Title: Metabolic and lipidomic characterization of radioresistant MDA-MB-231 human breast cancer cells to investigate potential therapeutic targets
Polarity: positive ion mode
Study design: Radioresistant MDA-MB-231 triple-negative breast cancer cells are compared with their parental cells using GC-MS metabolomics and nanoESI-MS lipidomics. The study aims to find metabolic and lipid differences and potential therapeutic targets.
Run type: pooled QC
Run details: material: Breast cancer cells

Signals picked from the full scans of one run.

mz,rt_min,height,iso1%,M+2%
760.5,0.15,1.1e5,-,-
801.4,0.15,7.1e4,-,-
803.4,0.15,7.0e4,-,-
788.8,0.15,5.3e4,-,-
761.4,0.15,5.8e4,-,-
785.9,0.15,4.7e4,-,-
1010.4,0.16,5.7e4,-,-
800.4,0.16,5.7e4,-,-
819.0,0.17,6.2e4,69,-
1009.3,0.17,4.2e4,-,-
761.5,0.17,7.1e4,-,-
1013.7,0.17,3.9e4,-,-
594.9,0.17,4.7e4,-,-
786.5,0.18,1.2e5,-,-
746.5,0.18,3.9e4,-,-
801.0,0.18,7.5e4,71,-
789.2,0.18,4.6e4,-,-
802.9,0.19,1.0e5,-,-
720.4,0.19,3.9e4,63,-
818.7,0.19,5.3e4,-,-
784.6,0.19,4.2e4,-,-
1009.3,0.19,4.8e4,-,-
787.4,0.20,1.1e5,-,-
760.6,0.20,9.3e4,-,-
800.6,0.20,7.5e4,-,-
786.0,0.20,6.4e4,-,-
820.2,0.20,4.1e4,-,-
1010.7,0.21,8.8e4,-,-
732.5,0.21,6.2e4,-,-
1008.9,0.21,4.1e4,-,-
1011.5,0.22,1.5e5,-,-
761.6,0.22,6.2e4,-,-
784.7,0.22,3.8e4,-,-
787.0,0.22,1.3e5,-,-
801.9,0.22,6.3e4,-,-
801.7,0.24,5.7e4,-,-
786.2,0.24,6.7e4,-,-
1012.7,0.24,8.6e4,27,-
758.7,0.25,4.3e4,-,-
507.6,0.25,8.0e4,-,-
594.5,0.25,4.6e4,-,-
720.4,0.25,5.5e4,-,-
789.2,0.25,5.0e4,-,-
760.5,0.25,1.1e5,-,-
761.1,0.26,7.0e4,-,-
803.2,0.26,9.7e4,60,-
760.0,0.26,4.0e4,-,-
732.6,0.27,5.9e4,65,-
746.5,0.27,3.8e4,-,-
761.5,0.27,6.1e4,-,-
800.7,0.27,6.7e4,-,-
1010.7,0.27,1.0e5,-,-
610.6,0.27,4.2e4,-,-
1013.1,0.28,5.8e4,-,-
818.5,0.28,4.8e4,-,-
578.6,0.28,4.4e4,-,-
720.4,0.28,4.3e4,-,-
800.5,0.28,5.3e4,-,-
732.8,0.28,4.3e4,52,-
1011.6,0.29,1.3e5,-,-
819.1,0.29,7.5e4,58,-
563.2,0.29,4.5e4,-,-
786.6,0.29,1.2e5,-,-
802.4,0.30,6.8e4,-,-
1012.4,0.30,1.1e5,54,-
1010.9,0.30,9.2e4,-,-
786.0,0.30,7.6e4,-,-
1009.4,0.30,4.5e4,-,-
732.5,0.31,6.7e4,44,-
611.0,0.31,4.8e4,-,-
578.8,0.31,3.9e4,-,-
785.7,0.31,4.5e4,-,-
506.6,0.31,1.4e5,39,19
802.0,0.32,6.7e4,-,-
563.1,0.32,4.6e4,57,-
532.2,0.32,4.0e4,-,-
1011.2,0.33,1.2e5,84,-
802.7,0.33,1.0e5,-,-
787.1,0.33,1.3e5,-,-
507.6,0.34,6.0e4,-,-
800.8,0.34,8.3e4,-,-
1012.5,0.34,9.5e4,-,-
1041.7,0.34,4.0e4,50,-
720.4,0.34,5.1e4,-,-
1011.8,0.35,1.0e5,-,-
801.5,0.35,6.8e4,-,-
761.5,0.35,6.5e4,-,-
819.7,0.35,3.9e4,-,-
594.4,0.35,4.1e4,-,-
786.6,0.35,1.2e5,-,-
758.6,0.35,5.1e4,-,-
1011.5,0.36,1.3e5,68,-
819.2,0.36,6.0e4,-,-
787.0,0.36,1.4e5,79,-
786.4,0.36,1.0e5,-,-
800.1,0.36,4.3e4,-,-
1011.0,0.37,1.1e5,-,-
803.4,0.37,7.4e4,-,-
507.6,0.37,6.4e4,32,-
784.6,0.37,4.3e4,-,-
1013.3,0.37,6.1e4,-,-
789.4,0.37,3.9e4,-,-
802.8,0.37,1.0e5,-,-
761.8,0.37,5.9e4,-,-
800.9,0.37,8.1e4,-,-
760.5,0.38,1.1e5,51,-
1013.7,0.38,4.3e4,-,-
788.3,0.38,8.5e4,-,-
1010.4,0.39,5.0e4,-,-
595.0,0.39,4.1e4,-,-
787.1,0.39,1.3e5,-,-
1012.1,0.39,9.1e4,-,-
732.5,0.39,6.7e4,-,-
578.5,0.39,4.1e4,-,-
720.4,0.39,4.5e4,-,-
800.4,0.40,6.0e4,-,-
761.6,0.40,7.4e4,50,-
818.8,0.40,5.2e4,-,-
786.7,0.41,1.3e5,-,-
594.7,0.41,4.7e4,-,-
595.0,0.41,4.5e4,-,-
819.1,0.41,6.2e4,-,-
507.6,0.42,6.5e4,-,-
758.5,0.42,4.7e4,-,-
804.6,0.42,4.7e4,56,-
785.9,0.42,4.2e4,-,-
788.9,0.42,6.4e4,-,-
1011.4,0.43,1.3e5,-,-
563.0,0.43,4.4e4,-,-
787.1,0.43,1.2e5,-,-
820.5,0.43,3.9e4,-,-
803.9,0.43,7.5e4,-,-
895.8,0.43,3.8e4,-,-
786.7,0.44,1.3e5,-,-
1011.1,0.44,1.1e5,96,-
1010.8,0.44,8.1e4,-,-
733.5,0.44,4.1e4,-,-
818.8,0.45,6.3e4,-,-
803.2,0.45,9.9e4,-,-
610.8,0.45,4.4e4,-,-
789.5,0.45,4.2e4,-,-
786.1,0.46,7.3e4,-,-
801.9,0.46,5.6e4,-,-
760.8,0.46,9.3e4,-,-
732.6,0.46,6.8e4,-,-
820.4,0.46,4.1e4,49,-
720.7,0.47,4.0e4,-,-
787.2,0.47,1.3e5,-,-
786.9,0.47,1.2e5,-,-
720.4,0.47,5.1e4,-,-
801.1,0.47,6.8e4,-,-
819.2,0.48,7.1e4,-,-
578.6,0.48,3.8e4,-,-
786.6,0.48,1.3e5,-,-
789.0,0.48,6.0e4,-,-
758.6,0.48,4.5e4,-,-
608.8,0.48,3.9e4,-,-
804.7,0.48,3.9e4,-,-
784.5,0.49,4.3e4,-,-
803.1,0.49,1.1e5,-,-
800.2,0.49,4.9e4,-,-
819.0,0.49,5.9e4,-,-
507.3,0.50,4.1e4,-,-
818.3,0.50,4.0e4,-,-
760.5,0.50,1.1e5,-,-
788.2,0.50,8.6e4,55,-
788.2,0.50,8.2e4,57,-
801.1,0.51,7.5e4,-,-
1011.4,0.51,1.3e5,-,-
803.9,0.51,7.8e4,-,-
819.8,0.51,5.8e4,58,-
802.3,0.51,7.8e4,-,-
507.6,0.51,5.4e4,-,-
611.7,0.51,4.1e4,-,-
801.5,0.51,4.7e4,-,-
594.8,0.51,4.1e4,-,-
506.6,0.52,1.3e5,-,-
787.0,0.52,1.1e5,-,-
1010.6,0.52,6.4e4,-,-
732.5,0.53,6.4e4,-,-
800.6,0.53,6.2e4,-,-
819.6,0.53,4.6e4,-,-
1010.9,0.53,8.8e4,-,-
761.1,0.53,4.5e4,-,-
1009.3,0.53,4.5e4,85,-
786.2,0.53,7.1e4,-,-
746.5,0.53,4.4e4,-,-
801.4,0.54,5.7e4,-,-
507.5,0.54,5.9e4,-,-
784.6,0.54,4.1e4,-,-
578.7,0.54,4.1e4,-,-
760.5,0.54,1.2e5,-,-
803.1,0.54,1.1e5,-,-
819.0,0.54,7.0e4,-,-
762.1,0.54,4.1e4,53,-
1013.0,0.54,5.9e4,-,-
818.2,0.55,4.7e4,-,-
785.1,0.55,4.4e4,-,-
819.7,0.55,4.0e4,-,-
563.1,0.55,5.7e4,-,-
802.4,0.56,8.8e4,-,-
1010.5,0.56,6.7e4,-,-
800.2,0.56,4.9e4,-,-
789.2,0.56,5.0e4,-,-
758.9,0.56,4.0e4,-,-
804.0,0.56,7.9e4,44,-
1010.7,0.56,7.3e4,-,-
761.4,0.57,7.1e4,47,-
786.8,0.57,1.3e5,-,-
1009.3,0.57,4.1e4,-,-
610.6,0.57,4.1e4,-,-
1011.5,0.57,1.4e5,-,-
720.4,0.57,4.8e4,-,-
532.1,0.58,4.0e4,34,-
802.9,0.58,9.5e4,-,-
788.5,0.58,6.9e4,-,-
1011.7,0.58,1.1e5,-,-
720.5,0.58,5.2e4,-,-
506.6,0.58,1.4e5,45,-
732.5,0.58,7.1e4,-,-
818.5,0.58,5.1e4,-,-
1011.4,0.59,1.3e5,61,-
594.9,0.59,4.2e4,-,-
732.7,0.59,5.9e4,65,-
785.8,0.59,5.1e4,-,-
804.5,0.60,4.3e4,-,-
1010.1,0.60,4.2e4,-,-
782.5,0.60,3.8e4,-,-
733.5,0.61,4.0e4,-,-
595.1,0.61,4.1e4,-,-
759.5,0.61,3.8e4,-,-
820.1,0.61,4.4e4,-,-
786.3,0.61,7.3e4,-,-
1012.3,0.61,9.6e4,-,-
563.2,0.61,5.7e4,-,-
1009.6,0.61,4.3e4,-,-
1009.4,0.62,4.5e4,-,-
1010.6,0.62,5.9e4,-,-
805.1,0.62,4.1e4,-,-
1013.6,0.63,5.3e4,-,-
578.6,0.63,3.8e4,-,-
800.3,0.63,5.1e4,-,-
789.7,0.63,4.0e4,-,-
594.6,0.63,3.9e4,-,-
507.6,0.64,5.2e4,41,-
818.6,0.64,4.9e4,-,-
785.3,0.64,3.9e4,-,-
784.5,0.64,4.1e4,-,-
758.5,0.64,4.7e4,-,-
611.0,0.64,4.1e4,61,-
801.2,0.64,7.4e4,-,-
787.2,0.65,1.3e5,-,-
820.0,0.65,4.6e4,-,-
759.5,0.65,4.2e4,-,-
803.0,0.65,1.0e5,-,-
800.2,0.65,4.2e4,-,-
1013.4,0.65,6.1e4,48,-
507.6,0.65,5.3e4,-,-
786.0,0.66,4.6e4,-,-
758.6,0.66,5.0e4,-,-
1012.4,0.66,1.0e5,-,-
819.1,0.66,7.3e4,-,-
786.6,0.66,1.4e5,-,-
1010.9,0.67,1.0e5,-,-
1010.5,0.67,5.7e4,-,-
784.5,0.67,4.4e4,-,-
802.5,0.68,6.9e4,-,-
761.2,0.68,4.5e4,-,-
507.5,0.68,5.5e4,-,-
786.6,0.68,1.3e5,-,-
594.9,0.68,4.8e4,-,-
803.1,0.69,1.1e5,-,-
759.7,0.69,4.4e4,-,-
788.6,0.69,6.2e4,-,-
563.1,0.69,4.5e4,-,-
507.6,0.69,6.1e4,-,-
760.6,0.69,1.3e5,-,-
787.2,0.70,1.5e5,-,-
800.8,0.70,7.8e4,-,-
506.6,0.70,1.4e5,-,-
732.7,0.70,6.9e4,-,-
611.0,0.70,4.0e4,-,-
1011.3,0.70,1.5e5,-,-
1012.7,0.70,1.0e5,-,-
761.5,0.70,8.0e4,-,-
720.4,0.71,4.8e4,-,-
789.5,0.71,4.3e4,-,-
610.7,0.71,4.1e4,60,-
800.5,0.72,6.0e4,-,-
758.5,0.72,4.9e4,-,-
1011.4,0.72,1.3e5,78,-
802.4,0.72,7.1e4,-,-
786.1,0.72,8.3e4,-,-
788.4,0.73,6.1e4,-,-
1009.3,0.73,4.1e4,-,-
1010.7,0.73,6.8e4,-,-
1009.5,0.73,3.9e4,-,-
819.6,0.73,5.1e4,-,-
507.6,0.74,6.5e4,-,-
532.2,0.74,3.9e4,-,-
761.8,0.74,4.5e4,-,-
594.8,0.74,4.4e4,-,-
786.6,0.74,1.2e5,69,-
800.2,0.74,5.4e4,-,-
762.6,0.74,4.1e4,-,-
801.5,0.74,6.6e4,-,-
1013.6,0.75,5.4e4,50,-
608.9,0.75,4.0e4,-,-
761.2,0.75,6.1e4,-,-
1010.7,0.75,8.2e4,-,-
720.4,0.75,4.3e4,-,-
802.6,0.75,7.6e4,-,-
1011.1,0.75,1.3e5,-,-
760.5,0.75,1.2e5,-,-
563.2,0.75,4.9e4,-,-
1010.4,0.75,4.8e4,-,-
800.4,0.76,4.7e4,-,-
611.1,0.76,4.4e4,-,-
761.5,0.76,7.1e4,44,-
818.4,0.76,4.4e4,-,-
532.2,0.76,4.0e4,-,-
784.6,0.76,4.0e4,-,-
820.2,0.76,4.0e4,-,-
787.7,0.77,1.2e5,60,-
1012.4,0.77,9.9e4,-,-
803.2,0.77,9.6e4,-,-
732.6,0.77,6.3e4,-,-
578.7,0.77,3.8e4,-,-
786.8,0.78,1.4e5,-,-
563.2,0.78,4.7e4,-,-
761.5,0.78,6.5e4,-,-
734.6,0.78,4.2e4,-,-
786.1,0.79,7.6e4,-,-
819.2,0.79,5.9e4,-,-
1010.3,0.79,4.6e4,-,-
594.9,0.80,4.7e4,-,-
594.6,0.80,4.1e4,-,-
805.0,0.80,3.8e4,-,-
746.4,0.80,4.3e4,-,-
762.1,0.80,4.0e4,-,-
1012.8,0.80,6.2e4,-,-
507.6,0.80,5.5e4,-,-
800.2,0.81,5.3e4,-,-
800.9,0.81,7.2e4,-,-
758.5,0.81,4.7e4,-,-
1012.1,0.82,9.5e4,-,-
801.2,0.82,6.6e4,-,-
819.0,0.82,7.0e4,-,-
787.5,0.82,9.2e4,-,-
804.1,0.82,7.4e4,-,-
802.6,0.82,9.1e4,-,-
720.4,0.83,4.9e4,40,-
803.1,0.83,1.0e5,-,-
1012.7,0.83,7.1e4,-,-
1012.1,0.84,7.4e4,-,-
818.7,0.84,6.0e4,-,-
788.8,0.84,6.1e4,-,-
1011.7,0.84,1.3e5,-,-
595.0,0.84,4.5e4,-,-
760.1,0.84,8.4e4,-,-
507.6,0.84,5.9e4,53,-
758.6,0.84,5.5e4,-,-
818.4,0.84,4.2e4,-,-
720.4,0.85,4.2e4,-,-
785.0,0.85,4.1e4,-,-
786.7,0.85,1.3e5,-,-
819.9,0.85,4.5e4,-,-
800.5,0.85,6.4e4,-,-
786.0,0.86,7.4e4,-,-
506.6,0.86,1.4e5,-,-
789.4,0.87,4.2e4,-,-
787.2,0.87,1.3e5,-,-
801.4,0.87,5.9e4,-,-
801.8,0.87,5.8e4,-,-
819.3,0.87,5.3e4,-,-
732.6,0.87,6.6e4,-,-
507.6,0.87,5.9e4,48,-
785.1,0.87,4.0e4,-,-
786.1,0.88,7.4e4,-,-
746.5,0.88,4.0e4,-,-
1010.5,0.88,5.3e4,-,-
1012.9,0.88,6.2e4,-,-
1012.6,0.88,8.0e4,-,-
1012.3,0.89,1.1e5,51,-
563.2,0.89,4.5e4,-,-
787.0,0.89,1.3e5,-,-
760.6,0.89,1.2e5,-,-
1013.2,0.89,6.0e4,-,-
563.1,0.89,4.2e4,-,-
759.7,0.89,4.0e4,-,-
820.1,0.89,3.8e4,-,-
1010.4,0.90,5.4e4,-,-
611.2,0.90,4.0e4,-,-
803.1,0.90,9.9e4,-,-
1010.8,0.90,9.8e4,-,-
761.6,0.90,5.8e4,-,-
578.7,0.90,4.1e4,-,-
800.7,0.90,6.3e4,-,-
802.3,0.90,5.7e4,-,-
804.4,0.91,4.6e4,-,-
